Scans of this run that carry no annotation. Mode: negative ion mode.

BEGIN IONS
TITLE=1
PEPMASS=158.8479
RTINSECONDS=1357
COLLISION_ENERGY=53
91.9906 66
120.0852 63
128.0106 70
158.8481 100
END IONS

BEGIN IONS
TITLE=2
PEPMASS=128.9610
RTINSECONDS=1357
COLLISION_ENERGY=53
62.0482 21
66.1423 20
84.9440 100
91.9918 34
110.5703 22
END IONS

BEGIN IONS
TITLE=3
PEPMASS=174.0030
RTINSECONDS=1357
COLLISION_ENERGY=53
59.0196 7
61.9884 100
91.9903 14
92.0407 9
109.1415 9
END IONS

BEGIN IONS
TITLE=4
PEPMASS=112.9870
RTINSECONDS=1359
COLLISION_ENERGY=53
68.9958 100
91.9907 2
112.9872 4
END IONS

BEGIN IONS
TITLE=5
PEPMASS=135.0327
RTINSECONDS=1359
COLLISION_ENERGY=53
65.0145 52
66.0097 14
67.0752 6
85.9442 7
89.0251 25
91.9912 16
92.0262 100
135.0328 74
END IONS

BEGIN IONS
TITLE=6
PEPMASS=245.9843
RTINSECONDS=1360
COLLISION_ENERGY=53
61.9883 100
95.9980 2
105.0139 3
171.8818 2
END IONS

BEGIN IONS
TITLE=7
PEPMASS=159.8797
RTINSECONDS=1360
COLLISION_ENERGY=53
61.9884 55
91.9913 15
116.8788 12
141.8698 100
147.1050 14
159.8799 60
END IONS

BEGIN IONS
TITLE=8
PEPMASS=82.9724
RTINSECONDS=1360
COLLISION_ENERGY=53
50.8993 80
55.6155 94
62.8358 100
END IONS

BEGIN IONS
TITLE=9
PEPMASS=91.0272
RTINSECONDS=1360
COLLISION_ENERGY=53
52.9260 87
54.4136 99
55.6378 97
63.5640 95
71.4033 100
END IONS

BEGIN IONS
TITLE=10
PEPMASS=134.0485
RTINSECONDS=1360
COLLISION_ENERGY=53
60.0656 19
91.9923 57
92.0263 28
92.0326 21
107.0375 37
134.0485 100
END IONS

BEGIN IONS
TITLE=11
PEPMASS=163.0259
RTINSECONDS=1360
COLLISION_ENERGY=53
50.2629 14
52.3575 16
56.7188 19
61.9883 100
62.1749 15
149.6059 19
END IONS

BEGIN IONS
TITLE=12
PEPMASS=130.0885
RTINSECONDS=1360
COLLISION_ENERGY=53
51.0361 4
61.9884 100
85.0836 4
88.0407 4
91.0239 4
91.9888 4
91.9945 5
130.0895 4
END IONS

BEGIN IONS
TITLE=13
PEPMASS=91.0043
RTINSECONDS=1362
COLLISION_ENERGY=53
60.0169 77
61.4246 82
64.4949 76
68.9487 100
END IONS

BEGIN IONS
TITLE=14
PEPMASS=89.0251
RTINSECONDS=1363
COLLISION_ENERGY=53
50.3465 2
59.2772 2
62.5711 2
63.2408 2
63.4407 2
72.0609 2
80.5481 2
87.0092 2
89.0251 100
END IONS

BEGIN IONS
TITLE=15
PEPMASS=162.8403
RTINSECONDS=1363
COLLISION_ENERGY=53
61.9883 12
66.8014 3
71.5107 3
91.9933 5
162.8404 100
END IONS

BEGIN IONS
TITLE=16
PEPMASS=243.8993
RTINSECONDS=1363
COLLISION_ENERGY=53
61.9883 100
66.0500 9
91.9910 15
105.9257 12
165.9233 10
END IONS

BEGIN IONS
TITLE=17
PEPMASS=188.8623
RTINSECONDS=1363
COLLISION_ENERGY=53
61.9884 100
91.9925 23
105.0093 18
124.8931 33
142.8704 28
160.8806 22
END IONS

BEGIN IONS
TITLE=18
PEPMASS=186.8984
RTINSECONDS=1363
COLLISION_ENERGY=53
50.9029 6
61.9884 100
91.9885 10
91.9935 12
101.1051 7
122.8955 39
186.8985 13
END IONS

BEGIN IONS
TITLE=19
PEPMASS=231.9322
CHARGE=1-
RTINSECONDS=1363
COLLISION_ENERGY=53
53.1257 10
54.1658 10
55.9601 9
61.9883 100
67.4366 10
94.5547 12
126.9352 13
167.6545 14
END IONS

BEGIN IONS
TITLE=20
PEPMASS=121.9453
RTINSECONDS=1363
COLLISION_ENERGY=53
57.0203 14
61.9884 100
91.9928 20
94.0308 23
END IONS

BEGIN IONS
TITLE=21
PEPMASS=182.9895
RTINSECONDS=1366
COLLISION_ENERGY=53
68.9959 100
112.9870 23
END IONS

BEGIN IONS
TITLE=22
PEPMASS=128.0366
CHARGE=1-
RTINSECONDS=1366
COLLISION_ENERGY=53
59.0890 6
62.4774 6
66.4717 7
81.1376 7
95.3031 7
122.6701 7
128.0367 100
END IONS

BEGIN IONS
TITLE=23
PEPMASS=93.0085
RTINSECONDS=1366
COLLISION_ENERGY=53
51.8400 86
63.2682 83
65.5532 91
72.8004 100
END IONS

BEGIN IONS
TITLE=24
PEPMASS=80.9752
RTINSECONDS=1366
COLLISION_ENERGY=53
51.2770 80
54.1001 73
54.4037 88
54.7434 84
54.9201 79
63.2605 100
END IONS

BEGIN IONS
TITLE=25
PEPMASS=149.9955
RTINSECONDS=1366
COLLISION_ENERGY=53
54.3444 77
58.1322 78
58.6962 77
62.7108 92
71.6565 82
73.5213 98
103.3136 86
124.1232 100
124.2381 90
END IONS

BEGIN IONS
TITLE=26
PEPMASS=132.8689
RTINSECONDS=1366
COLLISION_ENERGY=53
65.0060 16
68.9959 63
112.9864 24
132.8694 100
END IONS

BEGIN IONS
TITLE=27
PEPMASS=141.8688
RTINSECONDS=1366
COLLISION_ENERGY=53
56.4399 79
68.4768 85
74.2935 93
105.1932 93
112.0037 100
END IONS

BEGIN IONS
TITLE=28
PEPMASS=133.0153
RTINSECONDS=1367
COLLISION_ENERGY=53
56.8727 24
68.9958 100
75.2219 29
92.7502 24
115.0047 34
END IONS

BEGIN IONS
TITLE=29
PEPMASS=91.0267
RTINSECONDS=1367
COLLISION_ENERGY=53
63.4898 84
87.8073 100
END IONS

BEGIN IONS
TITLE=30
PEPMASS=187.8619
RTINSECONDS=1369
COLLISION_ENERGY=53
61.9884 100
141.8693 60
159.8800 45
187.8621 7
END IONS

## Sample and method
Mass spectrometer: Thermo Q Exactive Orbitrap
Run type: pooled QC
Run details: sample source: Quality Control; material: Duodenum; treatment group: Quality Control; chromatography: HILIC; Merck SeQuant ZIC-HILIC (150 x 2.1 mm, 5 µm)
Project: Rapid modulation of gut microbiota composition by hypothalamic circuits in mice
